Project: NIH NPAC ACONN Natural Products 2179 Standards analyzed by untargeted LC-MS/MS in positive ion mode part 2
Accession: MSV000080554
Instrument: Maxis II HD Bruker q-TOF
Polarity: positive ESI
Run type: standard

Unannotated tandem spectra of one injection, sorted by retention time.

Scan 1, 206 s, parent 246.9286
{(90.9033, 23) (108.9140, 24) (108.9877, 5) (124.0856, 5) (125.0037, 17) (126.9252, 7) (130.0644, 5) (135.9281, 5) (140.9939, 16) (143.0124, 70) (143.9852, 50) (144.9421, 9) (153.8932, 44) (158.0438, 5) (159.0053, 100) (160.0100, 9) (161.0000, 5) (168.9168, 44) (168.9909, 45) (171.9035, 98) (186.9292, 91) (187.0018, 55) (188.0077, 6) (189.1092, 5) (189.8738, 4) (189.9116, 14) (204.9393, 17) (210.9675, 6)}

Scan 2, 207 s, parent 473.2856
{(81.0681, 11) (93.0706, 11) (99.0793, 36) (119.0844, 16) (129.0902, 23) (131.0844, 14) (133.1000, 16) (135.0776, 10) (139.1134, 44) (147.0810, 14) (157.1062, 14) (159.0817, 11) (159.1221, 12) (161.0966, 29) (161.1312, 16) (171.1159, 13) (187.0752, 19) (189.0876, 13) (189.1267, 75) (190.1309, 13) (191.1403, 11) (201.1245, 11) (217.1217, 54) (219.1384, 66) (247.1409, 11) (329.2177, 27) (347.2238, 100) (348.2271, 11)}

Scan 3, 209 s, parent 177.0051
{(76.9979, 8) (86.0036, 47) (86.0290, 3) (86.9977, 16) (87.9979, 13) (91.0532, 4) (94.9786, 3) (95.0086, 100) (96.0054, 35) (97.0052, 8) (104.0131, 74) (105.0110, 13) (106.0081, 5) (107.0005, 5) (107.9894, 4) (108.9930, 9) (116.0051, 28) (117.0020, 23) (117.9978, 9) (118.1011, 3) (118.9467, 4) (118.9920, 4) (122.9578, 3) (125.0100, 12) (126.0082, 8) (137.9981, 3) (146.0055, 7) (147.0048, 15)}

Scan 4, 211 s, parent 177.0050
{(76.9984, 8) (77.9857, 8) (78.9843, 3) (85.9382, 3) (86.0032, 36) (86.9946, 16) (87.9985, 6) (88.9930, 3) (95.0087, 100) (96.0050, 20) (97.0038, 7) (97.9961, 3) (99.0014, 3) (104.0130, 37) (105.0119, 13) (106.9990, 2) (108.9958, 7) (116.0053, 24) (117.0018, 17) (118.0006, 9) (118.9897, 2) (121.9486, 2) (125.0102, 14) (126.0087, 10) (138.9960, 3) (146.0067, 7) (147.0033, 8)}

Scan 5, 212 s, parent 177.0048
{(77.9848, 4) (78.9940, 3) (79.0192, 3) (86.0021, 29) (86.8866, 2) (86.9922, 18) (87.9938, 3) (88.9989, 2) (89.9802, 2) (91.0525, 5) (95.0091, 100) (96.0055, 27) (97.0013, 10) (104.0142, 54) (105.0130, 9) (106.9994, 7) (107.9957, 3) (108.9935, 7) (109.9899, 4) (116.0049, 23) (117.0033, 27) (118.0005, 15) (125.0101, 9) (126.0088, 10) (136.9588, 3) (137.0001, 4) (146.0076, 11) (147.0045, 8)}

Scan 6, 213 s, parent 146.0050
{(70.9469, 8) (74.9286, 10) (76.9989, 13) (77.9883, 68) (78.9905, 7) (79.0215, 16) (86.0040, 20) (86.9783, 30) (86.9941, 34) (87.1072, 15) (87.9278, 8) (88.0008, 14) (88.9647, 43) (89.9946, 18) (90.9471, 24) (91.9491, 17) (95.0061, 30) (95.9484, 16) (95.9980, 100) (104.0128, 100) (106.9596, 11) (108.9569, 31) (116.0083, 14) (116.9747, 17) (117.8884, 9) (126.9602, 12) (134.9175, 48) (138.9496, 13)}

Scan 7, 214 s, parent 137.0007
{(72.9897, 3) (77.9870, 20) (78.9750, 4) (80.0118, 9) (86.0033, 33) (86.9927, 100) (87.9272, 4) (87.9940, 9) (88.9354, 3) (91.0966, 5) (91.9805, 4) (95.0094, 77) (95.9986, 86) (97.0029, 2) (99.0082, 5) (100.9876, 2) (102.9509, 3) (104.0132, 57) (108.0082, 13) (108.9946, 4) (113.0147, 4) (116.0050, 19) (125.0058, 6)}

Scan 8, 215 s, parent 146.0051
{(72.9338, 13) (72.9888, 14) (76.9977, 15) (86.0035, 83) (86.9904, 24) (89.9960, 8) (90.9449, 21) (91.9479, 15) (95.0088, 100) (95.9858, 18) (95.9993, 57) (96.1320, 8) (97.0103, 6) (100.9437, 11) (104.0135, 99) (105.0011, 13) (107.0011, 7) (108.9579, 33) (109.9770, 8) (116.9109, 8) (116.9698, 5) (118.9046, 29) (118.9251, 18) (123.9906, 8) (124.9308, 9) (134.9181, 10) (135.9226, 8) (136.9115, 13)}

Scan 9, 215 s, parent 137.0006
{(69.9872, 7) (76.9970, 17) (77.9880, 29) (78.0113, 4) (81.9720, 5) (86.0022, 20) (86.9931, 73) (87.9267, 8) (87.9923, 7) (88.9651, 2) (89.0793, 4) (89.9264, 6) (95.0086, 95) (95.0659, 5) (95.9989, 100) (97.0031, 10) (103.9015, 3) (104.0135, 55) (107.9888, 5) (108.0118, 5) (116.0063, 30) (116.9871, 5) (118.9943, 4) (120.9641, 4) (121.9283, 3) (125.0084, 21)}

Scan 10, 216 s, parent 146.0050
{(71.9240, 8) (77.9869, 16) (78.9914, 17) (86.0020, 73) (86.9901, 100) (87.9046, 7) (89.9663, 4) (90.9338, 13) (92.9518, 7) (95.0080, 56) (95.9988, 20) (97.0004, 10) (101.9416, 8) (104.0134, 82) (106.9241, 7) (107.9135, 8) (108.0101, 8) (108.9565, 7) (116.9049, 12) (120.8994, 4) (124.9857, 12) (134.9187, 28) (136.9211, 12) (137.9332, 5)}

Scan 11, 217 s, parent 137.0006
{(77.9894, 47) (78.0139, 8) (78.9930, 5) (79.0208, 5) (86.0027, 33) (86.9917, 76) (87.0227, 5) (88.0030, 10) (88.0919, 4) (89.9936, 4) (90.9847, 4) (95.0091, 100) (95.9977, 96) (99.0046, 6) (100.9814, 5) (102.9480, 9) (104.0116, 22) (107.0060, 14) (108.0056, 4) (108.9633, 7) (109.9858, 5) (116.0062, 4) (116.9962, 4) (117.9816, 7) (118.9469, 9) (120.0126, 4) (120.9886, 4) (125.0095, 4)}

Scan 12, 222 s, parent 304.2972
{(71.0849, 3) (91.0532, 65) (92.0576, 3) (101.0080, 3) (105.9449, 2) (116.0051, 3) (120.9961, 3) (127.0091, 3) (154.1114, 2) (156.0215, 2) (157.0093, 2) (184.0232, 2) (205.0726, 2) (212.2370, 32) (213.2371, 4) (216.0717, 5) (220.1010, 2) (221.0450, 3) (221.1076, 8) (304.3004, 100)}

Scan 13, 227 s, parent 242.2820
{(71.0847, 5) (84.9588, 21) (85.0998, 5) (101.9512, 6) (120.9800, 5) (121.9939, 8) (140.0002, 7) (153.9558, 3) (163.9805, 5) (166.0664, 4) (180.9849, 3) (184.9946, 9) (200.0036, 33) (200.9901, 2) (242.2848, 100)}

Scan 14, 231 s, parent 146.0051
{(86.0024, 40) (86.9929, 27) (90.9497, 31) (91.0624, 19) (95.0091, 74) (95.9401, 26) (95.9980, 100) (98.0636, 35) (104.0105, 29) (107.9272, 25) (108.0108, 20) (116.0101, 28) (116.9114, 34) (116.9806, 25) (118.8917, 31) (120.9606, 19) (129.0052, 26) (132.0608, 17) (134.9222, 24) (136.9143, 30) (136.9352, 13)}

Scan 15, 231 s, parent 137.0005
{(77.9871, 26) (78.9793, 5) (80.8752, 3) (86.0037, 14) (86.9922, 55) (87.9271, 2) (87.9964, 10) (92.9976, 6) (95.0085, 100) (95.9989, 84) (97.0031, 12) (99.0062, 4) (104.0126, 24) (107.0008, 2) (108.0057, 8) (109.9840, 5) (113.0189, 6) (113.8793, 3) (116.0037, 13) (118.0011, 4) (118.9748, 4) (118.9895, 4) (125.0062, 9) (134.9793, 4)}

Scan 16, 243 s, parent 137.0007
{(74.9365, 6) (76.9972, 24) (77.9858, 17) (79.0200, 5) (86.0034, 9) (86.9941, 67) (92.1064, 4) (95.0081, 100) (95.0924, 11) (95.9980, 51) (96.9591, 4) (99.0054, 8) (108.0109, 11) (116.0068, 20) (125.0115, 9)}

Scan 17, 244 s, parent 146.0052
{(71.9267, 38) (72.9342, 43) (74.9502, 25) (77.9796, 23) (80.0108, 22) (86.0017, 82) (87.0011, 24) (87.9829, 25) (90.9466, 30) (91.9473, 16) (92.9876, 19) (95.0090, 100) (95.9877, 25) (96.0106, 22) (97.8643, 22) (105.0146, 30) (106.9523, 17) (115.9803, 28) (116.9112, 12) (116.9795, 15) (116.9943, 22) (117.0572, 21) (117.9066, 17) (118.9792, 30) (120.9220, 13) (134.9459, 20) (136.9138, 29) (137.9302, 11)}

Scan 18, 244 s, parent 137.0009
{(77.9863, 29) (80.0131, 6) (86.0015, 20) (86.9904, 86) (87.9954, 7) (89.9974, 10) (95.0083, 100) (95.9984, 48) (97.0023, 26) (98.0379, 7) (104.0119, 20) (108.9984, 5) (116.0067, 10) (125.0098, 21)}

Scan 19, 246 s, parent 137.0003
{(77.9880, 40) (78.0080, 10) (78.9843, 14) (83.9041, 12) (86.0026, 30) (86.9693, 10) (86.9937, 41) (87.0159, 9) (95.0091, 100) (95.9969, 70) (96.9955, 9) (103.9983, 9) (104.0162, 39) (108.0095, 15) (116.0068, 12) (116.9695, 15) (125.0098, 20)}

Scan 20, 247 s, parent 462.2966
{(91.0540, 28) (93.0695, 10) (105.0695, 21) (107.0856, 11) (117.0700, 17) (119.0872, 23) (120.0818, 22) (133.1005, 11) (144.0826, 9) (145.1012, 12) (146.0588, 11) (155.0855, 11) (157.1000, 16) (159.1161, 20) (172.0747, 14) (173.1327, 12) (174.0919, 9) (181.1007, 9) (185.1296, 15) (268.1707, 14) (279.2079, 11) (280.1692, 14) (297.2208, 9) (336.2292, 11) (426.2805, 45) (444.2914, 100) (445.2996, 21) (462.3005, 48)}

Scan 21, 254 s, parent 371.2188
{(104.0616, 23) (105.0704, 63) (111.0798, 100) (117.0710, 22) (119.0866, 41) (120.0908, 24) (121.1029, 33) (122.0720, 25) (133.0996, 26) (139.0413, 42) (147.1127, 32) (155.0866, 30) (156.0898, 50) (159.0767, 23) (159.1214, 22) (171.1180, 42) (181.1013, 23) (183.1181, 30) (184.1230, 23) (185.1327, 42) (193.0991, 35) (196.1251, 26) (201.1242, 24) (207.1025, 35) (208.1202, 23) (209.1308, 36) (221.1346, 25) (371.2229, 42)}

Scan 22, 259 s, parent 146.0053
{(76.9948, 29) (86.0026, 41) (86.9735, 38) (87.0925, 32) (87.9985, 70) (88.9691, 24) (90.9471, 43) (91.9452, 31) (95.0097, 100) (97.0069, 39) (98.9663, 62) (116.9676, 31)}

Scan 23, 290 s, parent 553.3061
{(79.0202, 7) (147.1196, 3) (178.1836, 2) (250.9843, 3) (251.0464, 100) (252.0505, 10) (269.0556, 3) (299.0586, 4) (307.1080, 73) (308.1125, 6) (325.1213, 3) (363.1711, 97) (364.1747, 17) (365.1797, 3) (381.1871, 2) (419.1623, 4) (419.2336, 68) (420.2366, 13) (421.2400, 2) (475.2998, 41) (476.3025, 9) (477.3226, 2)}

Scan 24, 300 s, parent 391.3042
{(74.9696, 1) (75.0249, 1) (77.0043, 2) (79.0191, 11) (80.0250, 1) (81.0015, 1) (91.0629, 2) (93.0368, 1) (95.0171, 1) (107.9658, 1) (135.0818, 2) (146.1035, 1) (152.9494, 1) (153.9558, 1) (182.9781, 1) (192.9625, 1) (205.1683, 1) (275.8060, 1) (285.2642, 1) (290.8504, 2) (298.8038, 1) (308.8557, 1) (314.3177, 1) (314.3598, 2) (328.8008, 1) (331.3006, 1) (371.7191, 1) (391.3058, 100)}

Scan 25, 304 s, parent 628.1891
{(73.0455, 23) (91.0567, 28) (149.0434, 7) (167.0557, 17) (223.0632, 44) (225.0429, 94) (226.0439, 16) (227.0368, 8) (267.0000, 10) (268.9811, 8) (281.0499, 12) (283.0308, 12) (285.0102, 53) (286.0098, 7) (287.0069, 7) (297.0831, 14) (299.0612, 76) (300.0631, 26) (301.0634, 11) (355.0706, 100) (356.0723, 24) (357.0659, 8) (359.0305, 21) (371.1021, 49) (372.1017, 19) (373.0914, 10) (429.0911, 9) (445.1223, 9)}

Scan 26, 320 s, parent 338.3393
{(82.0755, 13) (83.0842, 18) (93.0670, 24) (97.0659, 24) (97.0996, 17) (105.0417, 9) (107.0859, 8) (111.0810, 17) (112.1108, 11) (114.1274, 9) (125.1158, 9) (128.0931, 12) (135.1169, 35) (142.1219, 22) (149.1313, 29) (156.1360, 8) (158.9492, 11) (163.1482, 26) (170.9958, 13) (181.1590, 9) (186.0222, 10) (198.1631, 11) (213.8761, 13) (221.2334, 9) (303.3046, 37) (304.2960, 10) (321.3119, 45) (338.3378, 100)}

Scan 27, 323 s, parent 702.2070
{(73.0454, 15) (91.0575, 25) (149.0458, 17) (164.0963, 9) (167.0555, 30) (223.0641, 63) (225.0431, 78) (226.0403, 9) (266.9982, 10) (281.0506, 11) (283.0349, 10) (285.0130, 56) (297.0861, 16) (299.0627, 87) (300.0600, 31) (301.0582, 8) (303.0209, 14) (355.0706, 100) (356.0736, 24) (357.0696, 10) (359.0305, 52) (360.0242, 9) (371.1014, 57) (373.0791, 13) (429.0895, 39) (430.0898, 15) (431.0913, 9) (445.1203, 24)}

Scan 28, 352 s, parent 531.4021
{(90.9762, 25) (104.9992, 100) (106.0032, 14) (126.0600, 17) (169.1587, 18) (170.9977, 17) (175.1090, 12) (184.8923, 17) (206.8699, 18) (226.9542, 18) (249.8345, 31) (250.9276, 13) (264.8665, 20) (266.9673, 20) (271.8744, 19) (291.0094, 14) (299.8121, 19) (307.8206, 12) (310.1881, 16) (327.2303, 16) (340.2806, 20) (344.9627, 19) (345.2072, 75) (352.3519, 17) (377.8050, 19) (430.9578, 12) (447.1815, 42) (453.8078, 28)}

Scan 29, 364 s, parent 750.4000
{(331.1470, 3) (333.0695, 4) (387.2105, 4) (471.1465, 2) (487.1836, 3) (489.1747, 2) (693.3483, 13) (694.3547, 5) (695.3523, 4) (709.3835, 100) (710.3890, 34) (711.3823, 33) (712.3795, 3)}

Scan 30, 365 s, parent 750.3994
{(271.0738, 2) (331.1494, 4) (333.0682, 3) (387.2136, 3) (487.1886, 4) (693.3540, 12) (694.3615, 6) (695.3472, 5) (709.3864, 100) (710.3893, 41) (711.3860, 35) (712.3903, 4)}

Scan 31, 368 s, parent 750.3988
{(147.1191, 2) (331.1505, 2) (333.0680, 3) (387.2049, 3) (653.3157, 2) (655.3306, 2) (693.3518, 11) (694.3486, 4) (695.3498, 5) (709.3856, 100) (710.3891, 36) (711.3840, 34) (712.3883, 3)}

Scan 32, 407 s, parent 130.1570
{(92.9423, 5) (118.9746, 17) (130.1591, 100)}

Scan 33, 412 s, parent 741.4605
{(147.1159, 6) (251.0475, 5) (307.1111, 4) (327.0786, 16) (363.1694, 3) (383.1408, 29) (384.1458, 8) (439.2038, 47) (440.2090, 11) (495.2656, 76) (496.2692, 19) (497.2809, 3) (551.2529, 2) (551.3312, 44) (552.3309, 14) (553.3386, 2) (607.3928, 58) (608.3963, 20) (609.4030, 3) (663.4556, 100) (664.4581, 34) (665.4593, 4) (685.4384, 5)}

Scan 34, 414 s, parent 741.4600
{(147.1152, 3) (251.0440, 8) (307.1052, 7) (327.0730, 17) (363.1684, 2) (383.1363, 42) (384.1382, 6) (439.1989, 63) (440.2048, 14) (441.2043, 2) (495.1997, 4) (495.2612, 93) (496.2629, 25) (497.2689, 3) (551.3259, 58) (552.3296, 12) (607.3157, 3) (607.3865, 73) (608.3909, 21) (609.3906, 3) (663.4489, 100) (664.4520, 32) (665.4553, 6) (685.4237, 6)}

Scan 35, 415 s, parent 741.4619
{(105.0601, 3) (147.1121, 3) (157.0299, 3) (233.0337, 4) (251.0450, 4) (307.1009, 5) (327.0746, 11) (328.0863, 3) (363.1681, 6) (383.1351, 34) (384.1422, 7) (439.2014, 50) (440.2021, 20) (441.2238, 3) (495.2632, 100) (496.2656, 15) (497.2659, 5) (549.3315, 3) (551.2651, 3) (551.3251, 54) (552.3225, 7) (553.3289, 4) (607.3871, 53) (608.3930, 24) (663.4503, 60) (664.4512, 21) (665.4589, 5) (685.4405, 8)}

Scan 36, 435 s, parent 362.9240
{(90.9756, 32) (105.0263, 6) (124.9011, 5) (126.9314, 7) (126.9538, 8) (147.0047, 7) (155.9380, 5) (158.9645, 100) (159.8780, 5) (162.9961, 7) (169.9325, 4) (170.9662, 4) (193.8835, 6) (205.1647, 6) (226.8695, 4) (226.9542, 61) (237.8534, 5) (255.8987, 6) (256.8682, 6) (257.9961, 5) (270.8846, 7) (272.8815, 5) (288.8957, 12) (289.8954, 8) (295.0841, 6) (295.1165, 6) (300.8793, 4) (302.8745, 21)}

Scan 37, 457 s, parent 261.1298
{(74.9352, 3) (93.9542, 2) (105.0694, 2) (109.0327, 3) (114.0690, 4) (115.0510, 2) (117.0702, 5) (123.0401, 3) (131.0863, 2) (145.0601, 2) (155.9572, 3) (156.9642, 2) (157.9515, 2) (158.9366, 3) (170.9987, 10) (172.9586, 6) (172.9942, 2) (179.1038, 2) (182.9247, 2) (194.0095, 2) (202.9742, 2) (204.1047, 2) (220.1639, 2) (228.8975, 4) (245.0799, 3) (246.8973, 2) (256.8891, 3) (261.1318, 100)}

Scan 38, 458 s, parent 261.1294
{(79.0198, 5) (79.0538, 3) (91.0534, 3) (116.0614, 4) (123.0434, 5) (131.0854, 3) (133.0595, 3) (146.0668, 2) (147.0790, 3) (154.9423, 6) (161.1046, 6) (164.9407, 4) (170.9618, 3) (170.9913, 4) (173.1003, 4) (174.0849, 2) (176.0010, 2) (184.9321, 4) (194.0098, 3) (200.0735, 4) (200.9501, 2) (203.0267, 3) (203.0707, 2) (214.9482, 3) (220.8733, 5) (230.8585, 2) (237.9979, 2) (261.1282, 100)}

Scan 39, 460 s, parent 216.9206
{(80.9478, 100) (90.9729, 27) (147.0732, 32) (148.9735, 29)}

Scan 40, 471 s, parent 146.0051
{(70.9550, 24) (71.9286, 30) (72.9355, 29) (80.0093, 17) (85.9988, 20) (86.9930, 28) (87.9045, 15) (88.9674, 23) (90.9488, 74) (92.9478, 41) (93.9555, 16) (95.0098, 82) (95.0421, 16) (95.9989, 100) (104.0140, 73) (106.9792, 30) (108.9585, 35) (108.9786, 17) (109.9564, 19) (116.9748, 20) (118.9699, 28) (123.9717, 15) (124.9902, 20) (130.9653, 16) (134.9179, 53) (136.9184, 48) (137.9275, 41) (138.9359, 33)}

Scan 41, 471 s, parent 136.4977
{(71.0097, 2) (73.9790, 2) (77.9871, 30) (86.0035, 22) (86.0858, 2) (86.9927, 73) (87.9887, 3) (90.9456, 3) (95.0087, 100) (95.9984, 75) (97.0022, 7) (104.0138, 46) (108.0093, 4) (108.9664, 3) (116.0051, 7) (117.9659, 2)}

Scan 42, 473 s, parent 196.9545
{(69.9402, 13) (72.9352, 28) (82.0114, 12) (86.0034, 14) (86.9412, 14) (90.9461, 13) (94.9451, 13) (96.9384, 15) (101.9547, 13) (110.9080, 9) (114.9428, 18) (118.9411, 9) (121.9122, 11) (123.9202, 14) (129.0680, 10) (134.9568, 100) (138.9495, 15) (140.9214, 13) (152.9655, 56) (155.9434, 42) (156.9650, 12) (159.0032, 13) (166.9381, 12) (168.9642, 12) (168.9898, 14) (172.9955, 14) (176.8775, 13) (196.9545, 21)}

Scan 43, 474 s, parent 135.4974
{(71.9400, 6) (72.9363, 34) (76.9974, 7) (77.9857, 21) (79.0224, 5) (86.0021, 44) (86.9930, 83) (87.9016, 8) (87.9578, 6) (88.0001, 8) (89.9884, 12) (90.9477, 100) (94.8976, 5) (95.0081, 63) (95.9836, 12) (96.0012, 64) (100.9412, 5) (101.0094, 8) (101.0368, 5) (104.0149, 50) (105.9178, 7) (106.9255, 5) (107.9470, 5) (108.9570, 30) (116.9089, 14) (120.9612, 13) (124.9368, 6) (126.9676, 10)}

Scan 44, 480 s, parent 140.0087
{(78.9965, 26) (80.9927, 27) (86.9916, 16) (87.0212, 13) (87.9840, 11) (88.9928, 8) (90.9882, 12) (97.0072, 89) (99.0023, 100) (104.9583, 11) (106.9530, 16) (108.9958, 20) (110.0107, 61) (115.0098, 19) (115.0179, 17) (115.9401, 11) (117.0156, 15) (118.9919, 8) (122.9673, 17) (124.9645, 71) (124.9990, 23) (125.9779, 18) (126.9587, 9) (126.9816, 29) (127.0041, 29) (127.9502, 31) (129.9553, 9) (140.0085, 8)}

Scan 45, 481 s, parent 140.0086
{(78.9552, 16) (78.9954, 9) (79.0225, 16) (79.9840, 7) (80.9904, 12) (82.0080, 7) (88.9924, 41) (90.9838, 7) (97.0070, 80) (98.0004, 11) (99.0008, 87) (101.0024, 8) (104.9558, 14) (107.9521, 7) (110.0085, 34) (115.0157, 22) (117.0132, 29) (118.9970, 9) (119.0134, 18) (120.9575, 7) (121.0241, 12) (122.9850, 13) (123.0059, 7) (123.9755, 11) (124.9638, 100) (125.0003, 21) (127.0097, 12) (129.0148, 8)}

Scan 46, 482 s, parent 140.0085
{(78.9956, 49) (80.9918, 11) (85.9571, 4) (88.9907, 19) (90.9882, 7) (91.9215, 5) (95.0082, 6) (96.9675, 6) (97.0059, 100) (97.9883, 4) (99.0022, 94) (101.9917, 9) (104.9578, 13) (106.9588, 8) (107.9629, 6) (108.9860, 12) (109.9565, 4) (110.0086, 28) (117.0117, 18) (117.9999, 6) (118.0147, 5) (118.9748, 5) (119.0146, 5) (124.9631, 37) (124.9860, 9) (125.0011, 9) (125.9720, 9) (126.9816, 7)}

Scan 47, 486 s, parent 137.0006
{(70.9602, 6) (77.9868, 26) (78.9166, 5) (78.9795, 6) (79.0170, 5) (80.0148, 3) (85.9221, 4) (86.0032, 36) (86.0376, 2) (86.9916, 46) (87.9262, 7) (87.9974, 14) (88.9134, 2) (95.0091, 100) (95.0774, 3) (95.9979, 84) (96.9595, 4) (97.0065, 7) (103.9897, 3) (104.0126, 39) (105.0043, 3) (107.9895, 3) (108.0079, 3) (116.0053, 23) (117.0046, 3) (120.9614, 6) (125.0097, 5) (134.9449, 4)}

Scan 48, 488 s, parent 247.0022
{(80.0211, 4) (90.9032, 11) (97.0072, 4) (108.9137, 10) (109.9775, 4) (123.9249, 3) (125.0017, 14) (125.9700, 6) (140.9957, 25) (143.0113, 55) (143.9818, 25) (153.8945, 17) (157.0122, 4) (159.0061, 100) (161.0026, 4) (161.0166, 4) (168.9159, 20) (168.9910, 19) (171.9043, 34) (171.9740, 4) (173.9003, 4) (185.0044, 4) (186.9279, 45) (186.9745, 8) (187.0019, 76) (189.9156, 14) (204.9382, 11) (206.9376, 4)}

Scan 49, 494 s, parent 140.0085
{(78.9951, 71) (79.9691, 8) (80.9915, 18) (87.9917, 7) (88.9929, 6) (95.0071, 7) (95.9457, 11) (96.9689, 4) (97.0067, 100) (99.0032, 60) (101.0055, 12) (101.9941, 8) (104.9605, 7) (106.9540, 8) (108.9603, 5) (110.0096, 8) (110.9828, 5) (115.0191, 15) (117.0122, 11) (119.0144, 6) (122.9486, 9) (122.9689, 14) (124.9642, 41) (124.9992, 23) (125.9608, 4) (134.9593, 4) (137.0083, 6) (137.9502, 7)}

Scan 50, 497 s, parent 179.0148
{(76.0739, 5) (78.9967, 7) (79.0200, 11) (87.9994, 6) (90.9472, 7) (97.0045, 7) (101.0030, 25) (101.9973, 6) (110.0088, 10) (111.0000, 9) (118.9990, 7) (119.0163, 7) (124.9660, 8) (125.9709, 5) (126.0094, 4) (131.9949, 7) (134.9557, 18) (139.0046, 4) (140.0102, 61) (140.9973, 8) (142.9764, 44) (143.0125, 7) (143.9824, 17) (152.9683, 13) (158.9817, 17) (159.0059, 100) (160.0059, 5) (174.9868, 20)}

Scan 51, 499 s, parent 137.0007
{(74.0006, 3) (76.9881, 9) (77.9871, 49) (80.0117, 5) (86.0024, 26) (86.9913, 32) (87.0205, 4) (92.9850, 3) (95.0082, 71) (95.9976, 100) (97.0050, 9) (97.1324, 3) (102.9554, 3) (103.9869, 6) (104.0145, 68) (116.0049, 9) (118.9396, 3) (125.0122, 4)}
